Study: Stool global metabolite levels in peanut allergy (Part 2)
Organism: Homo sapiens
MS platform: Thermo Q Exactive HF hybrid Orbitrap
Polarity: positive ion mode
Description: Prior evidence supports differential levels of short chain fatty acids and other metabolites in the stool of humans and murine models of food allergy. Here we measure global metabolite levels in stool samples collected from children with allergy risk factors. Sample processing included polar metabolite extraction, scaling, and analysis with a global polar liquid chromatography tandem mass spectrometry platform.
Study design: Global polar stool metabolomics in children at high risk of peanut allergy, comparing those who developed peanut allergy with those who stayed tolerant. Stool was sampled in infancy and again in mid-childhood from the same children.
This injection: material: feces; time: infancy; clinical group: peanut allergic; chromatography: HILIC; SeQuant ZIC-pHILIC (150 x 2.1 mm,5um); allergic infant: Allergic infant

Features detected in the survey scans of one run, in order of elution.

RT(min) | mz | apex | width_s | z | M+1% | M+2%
4.19 | 198.4783 | 3.0e5 | 13 | - | - | -
4.19 | 347.1802 | 3.0e5 | 13 | - | - | -
4.19 | 151.0328 | 2.8e5 | 10 | - | - | -
4.19 | 100.0144 | 2.6e5 | 18 | - | - | -
4.19 | 270.1237 | 2.5e5 | 26 | - | - | -
4.19 | 271.0815 | 1.5e5 | 23 | - | - | -
4.19 | 107.8780 | 1.5e5 | 11 | - | - | -
4.19 | 98.0602 | 1.5e5 | 16 | - | - | -
4.19 | 100.1037 | 1.5e5 | 15 | - | - | -
4.19 | 86.3638 | 1.4e5 | 19 | - | - | -
4.22 | 102.0827 | 9.6e5 | 23 | - | - | -
4.22 | 199.1082 | 5.0e5 | 16 | - | - | -
4.22 | 288.1552 | 3.6e5 | 28 | - | - | -
4.22 | 100.2955 | 3.2e5 | 18 | - | - | -
4.22 | 291.1362 | 2.6e5 | 26 | - | - | -
4.22 | 274.1754 | 2.2e5 | 8 | - | - | -
4.22 | 77.9415 | 1.5e5 | 18 | - | - | -
4.25 | 99.8397 | 5.4e5 | 20 | - | - | -
4.25 | 100.3137 | 4.8e5 | 26 | - | - | -
4.25 | 201.1235 | 4.5e5 | 8 | - | - | -
4.25 | 345.2121 | 3.0e5 | 11 | - | - | -
4.25 | 121.7816 | 2.8e5 | 10 | - | - | -
4.25 | 167.0818 | 2.7e5 | 23 | - | - | -
4.25 | 226.1283 | 2.6e5 | 6 | - | - | -
4.25 | 316.2229 | 2.2e5 | 14 | - | - | -
4.27 | 304.1663 | 5.3e5 | 41 | - | - | -
4.27 | 358.1083 | 4.9e5 | 10 | - | - | -
4.27 | 288.1929 | 3.8e5 | 16 | - | - | -
4.27 | 556.2735 | 2.9e5 | 23 | - | - | -
4.27 | 437.2411 | 2.9e5 | 13 | 1 | 24 | -
4.27 | 190.1070 | 2.0e5 | 12 | - | - | -
4.30 | 298.0979 | 6.2e5 | 24 | - | - | -
4.30 | 652.3666 | 2.9e5 | 23 | - | - | -
4.30 | 300.1542 | 2.4e5 | 32 | - | - | -
4.30 | 551.3189 | 2.0e5 | 23 | - | - | -
4.30 | 100.1013 | 1.8e5 | 19 | - | - | -
4.33 | 636.3427 | 3.6e5 | 34 | - | - | -
4.33 | 291.1383 | 2.5e5 | 10 | - | - | -
4.33 | 523.2447 | 1.8e5 | 10 | - | - | -
4.33 | 77.9370 | 1.4e5 | 11 | - | - | -
4.36 | 100.0662 | 6.0e5 | 13 | - | - | -
4.36 | 657.3218 | 3.4e5 | 41 | 1 | 45 | -
4.36 | 298.1774 | 2.1e5 | 21 | - | - | -
4.36 | 270.1248 | 1.7e5 | 12 | - | - | -
4.36 | 185.1005 | 1.6e5 | 23 | - | - | -
4.38 | 96.0450 | 9.2e5 | 13 | - | - | -
4.38 | 298.0955 | 4.7e5 | 26 | - | - | -
4.38 | 412.0653 | 4.1e5 | 23 | - | - | -
4.38 | 348.0994 | 3.8e5 | 24 | - | - | -
4.38 | 169.0977 | 3.0e5 | 13 | - | - | -
4.38 | 242.1501 | 2.4e5 | 21 | - | - | -
4.38 | 174.0563 | 2.1e5 | 5 | - | - | -
4.38 | 349.1036 | 1.9e5 | 7 | - | - | -
4.41 | 164.0935 | 7.1e5 | 13 | - | - | -
4.41 | 228.1338 | 3.7e5 | 21 | - | - | -
4.41 | 183.1133 | 3.3e5 | 32 | - | - | -
4.41 | 134.0815 | 3.0e5 | 15 | - | - | -
4.41 | 359.2284 | 3.0e5 | 29 | - | - | -
4.41 | 127.0869 | 2.3e5 | 12 | - | - | -
4.41 | 354.2853 | 1.9e5 | 16 | - | - | -
4.41 | 74.0972 | 1.9e5 | 8 | - | - | -
4.41 | 348.0350 | 1.6e5 | 10 | - | - | -
4.41 | 465.1250 | 1.4e5 | 20 | - | - | -
4.44 | 86.0607 | 8.1e5 | 12 | - | - | -
4.44 | 88.0764 | 4.0e5 | 16 | - | - | -
4.44 | 242.1276 | 2.4e5 | 23 | - | - | -
4.44 | 72.0815 | 2.3e5 | 18 | - | - | -
4.44 | 272.1123 | 1.8e5 | 26 | - | - | -
4.44 | 335.1804 | 1.7e5 | 13 | - | - | -
4.44 | 144.0658 | 1.6e5 | 13 | - | - | -
4.47 | 265.1190 | 6.5e5 | 44 | 1 | 18 | -
4.47 | 114.0919 | 5.5e5 | 19 | - | - | -
4.47 | 377.1935 | 5.1e5 | 16 | - | - | -
4.47 | 216.1421 | 4.1e5 | 15 | - | - | -
4.47 | 535.2990 | 4.1e5 | 26 | 1 | 22 | -
4.47 | 230.1503 | 3.5e5 | 13 | - | - | -
4.47 | 242.1296 | 3.1e5 | 15 | - | - | -
4.47 | 167.0821 | 2.9e5 | 18 | - | - | -
4.47 | 240.1438 | 2.4e5 | 15 | - | - | -
4.47 | 828.3446 | 2.3e5 | 13 | - | - | -
4.47 | 365.1907 | 1.8e5 | 16 | - | - | -
4.47 | 268.1382 | 1.6e5 | 28 | - | - | -
4.47 | 327.1128 | 1.6e5 | 14 | - | - | -
4.47 | 256.0817 | 1.5e5 | 8 | - | - | -
4.49 | 281.1506 | 6.3e5 | 26 | - | - | -
4.49 | 382.0507 | 5.3e5 | 27 | - | - | -
4.49 | 116.0710 | 5.0e5 | 24 | - | - | -
4.49 | 412.0611 | 4.2e5 | 37 | - | - | -
4.49 | 285.1354 | 3.9e5 | 26 | - | - | -
4.49 | 288.1567 | 2.7e5 | 15 | - | - | -
4.49 | 130.0868 | 2.7e5 | 20 | - | - | -
4.49 | 211.1085 | 2.6e5 | 25 | - | - | -
4.49 | 245.1000 | 2.4e5 | 19 | - | - | -
4.49 | 261.1457 | 2.1e5 | 10 | - | - | -
4.49 | 652.3701 | 2.1e5 | 11 | - | - | -
4.49 | 231.1341 | 1.7e5 | 14 | - | - | -
4.52 | 247.1105 | 8.4e5 | 49 | 1 | 19 | -
4.52 | 155.0819 | 5.3e5 | 16 | - | - | -
4.52 | 245.0956 | 4.8e5 | 27 | - | - | -
4.52 | 204.1234 | 2.3e5 | 10 | - | - | -
4.52 | 302.1699 | 1.7e5 | 6 | - | - | -
4.52 | 240.1225 | 1.6e5 | 7 | - | - | -
4.52 | 152.1284 | 1.5e5 | 23 | - | - | -
4.52 | 324.1635 | 1.5e5 | 21 | - | - | -
4.52 | 489.2605 | 1.5e5 | 11 | - | - | -
4.52 | 335.1826 | 1.5e5 | 11 | - | - | -
4.52 | 233.1037 | 1.4e5 | 11 | - | - | -
4.55 | 267.1349 | 7.4e5 | 80 | - | - | -
4.55 | 282.1344 | 5.4e5 | 11 | - | - | -
4.55 | 100.0943 | 4.9e5 | 10 | - | - | -
4.55 | 159.1131 | 4.8e5 | 26 | - | - | -
4.55 | 110.0713 | 4.4e5 | 8 | - | - | -
4.55 | 285.1424 | 4.0e5 | 23 | - | - | -
4.55 | 218.0922 | 3.9e5 | 6 | - | - | -
4.55 | 240.1350 | 2.8e5 | 13 | - | - | -
4.55 | 127.0870 | 2.3e5 | 8 | - | - | -
4.55 | 361.1982 | 2.2e5 | 8 | - | - | -
4.55 | 255.1334 | 2.2e5 | 28 | - | - | -
4.55 | 98.0606 | 2.1e5 | 28 | - | - | -
4.55 | 150.0553 | 1.8e5 | 16 | - | - | -
4.57 | 345.2131 | 2.6e5 | 32 | - | - | -
4.57 | 132.1024 | 2.3e5 | 24 | - | - | -
4.57 | 200.0924 | 2.3e5 | 14 | - | - | -
4.57 | 180.0658 | 2.0e5 | 19 | - | - | -
4.60 | 138.0917 | 6.6e5 | 24 | - | - | -
4.60 | 522.2473 | 5.3e5 | 11 | 1 | 27 | -
4.60 | 228.1349 | 4.6e5 | 25 | - | - | -
4.60 | 82.0529 | 4.1e5 | 10 | - | - | -
4.60 | 348.1024 | 3.8e5 | 44 | - | - | -
4.60 | 300.1565 | 2.7e5 | 14 | - | - | -
4.60 | 359.1360 | 2.6e5 | 10 | - | - | -
4.60 | 252.1540 | 2.5e5 | 19 | - | - | -
4.60 | 272.1137 | 1.9e5 | 11 | - | - | -
4.60 | 247.1283 | 1.9e5 | 6 | - | - | -
4.60 | 155.0471 | 1.6e5 | 10 | - | - | -
4.63 | 247.1114 | 9.9e5 | 50 | - | - | -
4.63 | 382.0544 | 5.6e5 | 27 | 1 | 28 | -
4.63 | 295.1668 | 5.3e5 | 5 | - | - | -
4.63 | 240.1336 | 3.9e5 | 24 | - | - | -
4.63 | 243.1342 | 3.7e5 | 28 | - | - | -
4.63 | 176.0921 | 2.7e5 | 17 | - | - | -
4.63 | 200.0919 | 2.5e5 | 48 | - | - | -
4.63 | 113.0714 | 2.4e5 | 11 | - | - | -
4.63 | 302.1714 | 2.0e5 | 40 | - | - | -
4.63 | 208.1081 | 1.8e5 | 11 | - | - | -
4.63 | 264.1229 | 1.7e5 | 11 | - | - | -
4.63 | 379.2072 | 1.7e5 | 24 | - | - | -
4.63 | 368.2294 | 1.7e5 | 10 | - | - | -
4.63 | 144.0659 | 1.7e5 | 16 | - | - | -
4.63 | 246.0976 | 1.6e5 | 21 | - | - | -
4.63 | 256.1178 | 1.5e5 | 21 | - | - | -
4.66 | 235.9748 | 3.8e5 | 10 | - | - | -
4.66 | 234.2684 | 3.7e5 | 11 | - | - | -
4.66 | 347.1830 | 3.0e5 | 30 | - | - | -
4.66 | 234.3325 | 2.5e5 | 17 | - | - | -
4.66 | 234.1540 | 2.2e5 | 14 | - | - | -
4.66 | 171.1495 | 2.2e5 | 32 | - | - | -
4.66 | 245.0589 | 1.9e5 | 42 | - | - | -
4.66 | 120.0812 | 1.7e5 | 28 | - | - | -
4.66 | 557.2748 | 1.5e5 | 19 | - | - | -
4.68 | 144.9825 | 9.7e5 | 16 | - | - | -
4.68 | 534.2949 | 8.2e5 | 13 | - | - | -
4.68 | 146.9807 | 3.3e5 | 17 | - | - | -
4.68 | 238.1263 | 3.1e5 | 15 | - | - | -
4.68 | 218.1586 | 2.9e5 | 8 | - | - | -
4.68 | 228.1235 | 2.5e5 | 18 | - | - | -
4.68 | 200.1113 | 2.3e5 | 22 | - | - | -
4.68 | 768.4049 | 2.2e5 | 16 | - | - | -
4.70 | 110.0714 | 7.1e5 | 33 | - | - | -
4.70 | 463.2649 | 3.6e5 | 25 | - | - | -
4.70 | 243.1341 | 2.7e5 | 9 | - | - | -
4.70 | 238.1067 | 2.0e5 | 21 | - | - | -
4.70 | 234.1349 | 1.8e5 | 16 | - | - | -
4.73 | 469.2299 | 5.8e5 | 22 | - | - | -
4.73 | 469.2341 | 4.9e5 | 17 | - | - | -
4.73 | 190.0865 | 3.9e5 | 21 | - | - | -
4.73 | 247.1289 | 3.8e5 | 20 | - | - | -
4.73 | 235.2504 | 3.6e5 | 27 | - | - | -
4.73 | 86.0969 | 3.6e5 | 8 | - | - | -
4.73 | 235.0640 | 2.9e5 | 8 | - | - | -
4.73 | 246.1331 | 2.8e5 | 17 | - | - | -
4.73 | 235.0742 | 2.6e5 | 32 | - | - | -
4.73 | 231.1347 | 2.5e5 | 17 | - | - | -
4.73 | 235.1721 | 2.5e5 | 16 | - | - | -
4.73 | 365.1934 | 1.7e5 | 13 | - | - | -
4.73 | 121.7860 | 1.4e5 | 17 | - | - | -
4.76 | 257.1009 | 9.6e5 | 24 | - | - | -
4.76 | 300.3379 | 8.3e5 | 10 | - | - | -
4.76 | 267.1331 | 7.7e5 | 71 | - | - | -
4.76 | 225.1236 | 4.2e5 | 33 | - | - | -
4.76 | 228.1348 | 3.6e5 | 27 | - | - | -
4.76 | 81.0452 | 3.3e5 | 29 | - | - | -
4.76 | 146.0814 | 3.2e5 | 20 | - | - | -
4.76 | 188.0920 | 2.6e5 | 37 | - | - | -
4.76 | 375.1876 | 2.1e5 | 14 | - | - | -
4.76 | 81.0444 | 1.9e5 | 30 | - | - | -
4.76 | 522.3040 | 1.7e5 | 14 | - | - | -
4.76 | 240.1234 | 1.7e5 | 19 | - | - | -
4.78 | 460.2285 | 9.4e5 | 19 | - | - | -
4.78 | 234.2650 | 7.4e5 | 19 | - | - | -
4.78 | 82.0530 | 5.4e5 | 24 | - | - | -
4.78 | 442.3148 | 3.9e5 | 61 | - | - | -
4.78 | 95.0610 | 3.7e5 | 10 | - | - | -
4.78 | 285.1432 | 3.5e5 | 24 | - | - | -
4.78 | 135.1019 | 3.5e5 | 9 | - | - | -
4.78 | 90.0554 | 2.8e5 | 9 | - | - | -
4.78 | 213.1237 | 2.5e5 | 12 | - | - | -
4.78 | 347.0902 | 2.3e5 | 11 | - | - | -
4.78 | 298.1775 | 2.0e5 | 14 | - | - | -
4.78 | 216.1232 | 1.9e5 | 11 | - | - | -
4.78 | 245.1496 | 1.6e5 | 46 | - | - | -
4.78 | 234.6244 | 1.5e5 | 19 | - | - | -
4.81 | 281.1488 | 9.1e5 | 36 | - | - | -
4.81 | 97.0402 | 5.8e5 | 12 | - | - | -
4.81 | 247.1291 | 4.5e5 | 26 | - | - | -
4.81 | 323.0956 | 3.9e5 | 33 | - | - | -
4.81 | 202.1076 | 2.5e5 | 12 | - | - | -
4.81 | 112.0873 | 2.2e5 | 11 | - | - | -
4.81 | 155.0949 | 1.9e5 | 8 | - | - | -
4.81 | 117.0550 | 1.6e5 | 14 | - | - | -
4.83 | 170.0815 | 8.8e5 | 29 | - | - | -
4.83 | 70.0657 | 4.1e5 | 33 | - | - | -
4.83 | 288.1927 | 4.0e5 | 24 | - | - | -
4.83 | 442.3185 | 3.2e5 | 48 | - | - | -
4.83 | 236.1833 | 2.9e5 | 33 | - | - | -
4.83 | 185.0921 | 2.8e5 | 8 | - | - | -
4.83 | 86.0970 | 2.7e5 | 19 | - | - | -
4.83 | 323.0989 | 2.2e5 | 17 | - | - | -
4.83 | 152.0710 | 1.8e5 | 19 | - | - | -
4.83 | 226.0590 | 1.8e5 | 27 | - | - | -
4.83 | 400.1439 | 1.7e5 | 19 | - | - | -
4.83 | 235.2590 | 1.6e5 | 14 | - | - | -
4.87 | 210.0951 | 4.3e5 | 14 | - | - | -
4.87 | 120.0660 | 2.9e5 | 18 | - | - | -
4.87 | 172.0972 | 2.6e5 | 38 | - | - | -
4.87 | 235.1975 | 2.6e5 | 11 | - | - | -
4.87 | 226.0561 | 2.5e5 | 11 | - | - | -
4.87 | 128.1073 | 2.1e5 | 13 | - | - | -
4.87 | 470.2314 | 2.1e5 | 12 | - | - | -
4.87 | 461.2324 | 2.0e5 | 19 | - | - | -
4.87 | 363.0885 | 1.8e5 | 22 | - | - | -
4.87 | 107.8824 | 1.6e5 | 14 | - | - | -
4.87 | 437.2495 | 1.6e5 | 9 | - | - | -
4.89 | 351.1653 | 6.4e5 | 32 | - | - | -
4.89 | 426.1932 | 5.9e5 | 48 | 1 | 26 | -
4.89 | 144.9826 | 4.7e5 | 11 | - | - | -
4.89 | 323.1616 | 3.9e5 | 17 | - | - | -
4.89 | 227.1164 | 3.3e5 | 18 | - | - | -
4.89 | 234.9880 | 3.3e5 | 17 | - | - | -
4.89 | 251.1510 | 3.1e5 | 9 | - | - | -
4.89 | 236.1887 | 3.1e5 | 14 | - | - | -
4.89 | 285.1436 | 2.4e5 | 13 | - | - | -
4.89 | 82.0521 | 2.1e5 | 25 | - | - | -
4.89 | 202.1797 | 1.8e5 | 9 | - | - | -
4.89 | 225.0872 | 1.7e5 | 19 | - | - | -
4.89 | 283.1364 | 1.7e5 | 34 | - | - | -
4.89 | 261.1448 | 1.6e5 | 18 | - | - | -
4.89 | 299.1308 | 1.6e5 | 6 | - | - | -
4.89 | 227.0913 | 1.5e5 | 22 | - | - | -
4.91 | 235.0581 | 3.4e5 | 8 | - | - | -
4.91 | 274.1759 | 3.0e5 | 47 | - | - | -
4.91 | 226.1801 | 3.0e5 | 25 | - | - | -
4.91 | 114.0555 | 2.6e5 | 17 | - | - | -
4.91 | 449.2513 | 2.5e5 | 29 | - | - | -
4.91 | 234.1345 | 2.5e5 | 21 | - | - | -
4.91 | 198.0762 | 2.4e5 | 14 | - | - | -
4.91 | 181.0975 | 2.4e5 | 23 | - | - | -
4.91 | 175.1162 | 2.3e5 | 18 | - | - | -
4.91 | 228.0682 | 1.8e5 | 11 | - | - | -
4.91 | 264.1072 | 1.5e5 | 26 | - | - | -
4.94 | 248.0999 | 7.7e5 | 27 | - | - | -
4.94 | 454.2644 | 5.5e5 | 30 | 1 | 29 | -
4.94 | 302.1511 | 4.7e5 | 38 | - | - | -
4.94 | 238.1376 | 3.4e5 | 14 | - | - | -
4.94 | 161.0924 | 3.4e5 | 13 | - | - | -
4.94 | 171.1132 | 3.1e5 | 26 | - | - | -
4.94 | 70.0650 | 2.9e5 | 67 | - | - | -
4.94 | 132.1022 | 2.9e5 | 13 | - | - | -
4.94 | 234.3326 | 2.7e5 | 14 | - | - | -
4.94 | 95.0610 | 2.7e5 | 13 | - | - | -
4.94 | 303.1003 | 2.4e5 | 21 | - | - | -
4.94 | 235.9098 | 2.4e5 | 34 | - | - | -
4.94 | 167.0932 | 2.3e5 | 11 | - | - | -
4.94 | 231.1348 | 2.2e5 | 11 | - | - | -
4.94 | 216.1022 | 1.6e5 | 14 | - | - | -
4.97 | 227.1152 | 4.3e5 | 28 | - | - | -
4.97 | 428.2488 | 4.0e5 | 19 | - | - | -
4.97 | 190.0867 | 3.7e5 | 16 | - | - | -
4.97 | 454.2687 | 3.5e5 | 30 | 1 | 46 | -
4.97 | 278.1594 | 2.9e5 | 54 | - | - | -
4.97 | 312.1902 | 2.7e5 | 34 | - | - | -
4.97 | 240.1233 | 2.7e5 | 9 | - | - | -
4.97 | 243.1341 | 2.7e5 | 9 | - | - | -
4.97 | 235.9102 | 1.8e5 | 13 | - | - | -
4.97 | 363.0898 | 1.8e5 | 13 | - | - | -
4.97 | 490.2600 | 1.7e5 | 8 | - | - | -
4.97 | 227.0820 | 1.6e5 | 11 | - | - | -
4.97 | 120.0809 | 1.4e5 | 27 | - | - | -
4.99 | 489.2573 | 8.9e5 | 14 | 1 | 19 | -
4.99 | 115.0502 | 5.3e5 | 7 | - | - | -
4.99 | 428.2526 | 4.0e5 | 16 | - | - | -
4.99 | 126.0553 | 2.9e5 | 21 | - | - | -
4.99 | 182.0815 | 2.8e5 | 16 | - | - | -
4.99 | 171.1495 | 2.4e5 | 26 | - | - | -
4.99 | 458.2613 | 1.8e5 | 11 | - | - | -
4.99 | 303.1530 | 1.7e5 | 15 | - | - | -
4.99 | 128.1076 | 1.7e5 | 10 | - | - | -
4.99 | 232.1190 | 1.6e5 | 8 | - | - | -
4.99 | 254.1022 | 1.5e5 | 13 | - | - | -
5.02 | 223.1080 | 1.0e6 | 37 | - | - | -
5.02 | 283.1067 | 8.3e5 | 45 | - | - | -
5.02 | 160.0974 | 7.4e5 | 10 | - | - | -
5.02 | 225.1239 | 4.4e5 | 18 | - | - | -
5.02 | 114.0918 | 4.1e5 | 10 | - | - | -
5.02 | 460.2328 | 3.2e5 | 6 | - | - | -
5.02 | 128.0704 | 3.0e5 | 16 | - | - | -
5.02 | 200.0922 | 2.5e5 | 25 | - | - | -
5.02 | 246.0975 | 2.4e5 | 19 | - | - | -
5.02 | 276.1334 | 2.4e5 | 35 | - | - | -
5.02 | 327.2099 | 2.2e5 | 54 | - | - | -
5.02 | 217.1184 | 2.1e5 | 22 | - | - | -
5.02 | 163.1332 | 2.0e5 | 9 | - | - | -
5.02 | 228.1256 | 1.7e5 | 11 | - | - | -
5.02 | 345.2118 | 1.6e5 | 22 | - | - | -
5.02 | 300.1935 | 1.5e5 | 15 | - | - | -
5.02 | 352.1862 | 1.5e5 | 9 | - | - | -
5.02 | 264.1234 | 1.5e5 | 21 | - | - | -
5.02 | 131.1182 | 1.4e5 | 15 | - | - | -
5.05 | 282.1347 | 8.5e5 | 34 | - | - | -
5.05 | 250.1286 | 6.4e5 | 21 | - | - | -
5.05 | 269.1060 | 5.7e5 | 20 | - | - | -
5.05 | 489.2606 | 5.5e5 | 16 | 1 | 31 | -
5.05 | 143.0820 | 3.6e5 | 38 | - | - | -
5.05 | 321.1669 | 3.2e5 | 32 | - | - | -
5.05 | 197.0923 | 3.0e5 | 23 | - | - | -
5.05 | 278.1611 | 2.5e5 | 29 | - | - | -
5.05 | 330.2039 | 2.4e5 | 56 | - | - | -
5.05 | 330.1665 | 2.2e5 | 6 | - | - | -
5.05 | 202.1079 | 2.1e5 | 21 | - | - | -
5.05 | 263.1022 | 2.0e5 | 36 | - | - | -
5.05 | 243.1344 | 1.9e5 | 10 | - | - | -
5.05 | 211.1084 | 1.5e5 | 13 | - | - | -
5.05 | 258.0975 | 1.5e5 | 8 | - | - | -
5.08 | 302.1496 | 6.0e5 | 56 | - | - | -
5.08 | 86.0971 | 4.5e5 | 28 | - | - | -
5.08 | 274.1408 | 3.4e5 | 41 | - | - | -
5.08 | 274.1387 | 2.8e5 | 40 | - | - | -
5.08 | 156.0772 | 2.5e5 | 18 | - | - | -
5.08 | 475.2169 | 2.4e5 | 26 | - | - | -
5.08 | 326.1720 | 1.8e5 | 8 | - | - | -
5.08 | 195.0656 | 1.7e5 | 10 | - | - | -
5.08 | 376.1224 | 1.6e5 | 14 | - | - | -
5.10 | 263.1395 | 8.7e5 | 32 | - | - | -
5.10 | 483.2951 | 7.0e5 | 26 | 1 | 29 | -
5.10 | 457.2750 | 6.5e5 | 31 | - | - | -
5.10 | 469.2754 | 5.7e5 | 29 | 1 | 23 | -
5.10 | 351.1677 | 4.9e5 | 20 | 1 | 26 | -
5.10 | 123.0480 | 3.8e5 | 18 | - | - | -
5.10 | 248.1021 | 3.8e5 | 10 | - | - | -
5.10 | 170.0927 | 3.5e5 | 35 | - | - | -
5.10 | 204.0870 | 3.3e5 | 40 | - | - | -
5.10 | 161.0926 | 2.7e5 | 8 | - | - | -
5.10 | 330.2008 | 2.6e5 | 59 | - | - | -
5.10 | 242.1135 | 2.3e5 | 23 | - | - | -
5.10 | 222.0877 | 1.9e5 | 15 | - | - | -
5.10 | 145.0974 | 1.8e5 | 12 | - | - | -
5.10 | 156.0657 | 1.6e5 | 16 | - | - | -
5.10 | 256.1019 | 1.5e5 | 8 | - | - | -
5.13 | 281.1506 | 9.6e5 | 25 | - | - | -
5.13 | 469.2797 | 4.8e5 | 31 | 1 | 27 | -
5.13 | 388.1850 | 4.1e5 | 10 | 1 | 26 | -
5.13 | 205.1435 | 1.5e5 | 11 | - | - | -
5.16 | 304.1865 | 5.2e5 | 36 | - | - | -
5.16 | 255.0737 | 3.8e5 | 14 | - | - | -
5.16 | 125.0711 | 3.0e5 | 10 | - | - | -
5.16 | 321.1643 | 2.7e5 | 43 | - | - | -
5.16 | 326.1698 | 2.2e5 | 45 | - | - | -
5.16 | 509.2821 | 1.9e5 | 19 | - | - | -
5.16 | 214.0170 | 1.8e5 | 13 | - | - | -
5.19 | 531.2638 | 2.5e5 | 17 | - | - | -
5.22 | 302.0971 | 1.0e6 | 11 | - | - | -
5.22 | 282.1326 | 7.7e5 | 55 | 1 | 21 | -
5.22 | 247.1115 | 7.4e5 | 6 | 1 | 20 | -
5.22 | 232.1551 | 3.8e5 | 24 | - | - | -
5.22 | 190.0502 | 3.1e5 | 32 | - | - | -
5.22 | 142.0980 | 3.0e5 | 16 | - | - | -
5.22 | 157.0976 | 2.3e5 | 20 | - | - | -
5.22 | 222.0880 | 2.3e5 | 13 | - | - | -
5.22 | 152.0653 | 2.2e5 | 6 | - | - | -
5.22 | 72.0815 | 2.1e5 | 24 | - | - | -
5.22 | 488.2897 | 1.5e5 | 25 | - | - | -
5.24 | 483.2911 | 6.8e5 | 30 | 1 | 34 | -
5.24 | 457.2791 | 5.9e5 | 27 | 1 | 28 | -
5.24 | 256.1424 | 5.0e5 | 21 | - | - | -
5.24 | 132.1024 | 4.2e5 | 14 | - | - | -
5.24 | 140.0823 | 3.3e5 | 16 | - | - | -
5.24 | 234.0884 | 3.3e5 | 11 | - | - | -
5.24 | 144.9826 | 3.0e5 | 22 | - | - | -
5.24 | 272.1229 | 2.7e5 | 11 | - | - | -
5.24 | 466.2389 | 2.4e5 | 9 | - | - | -
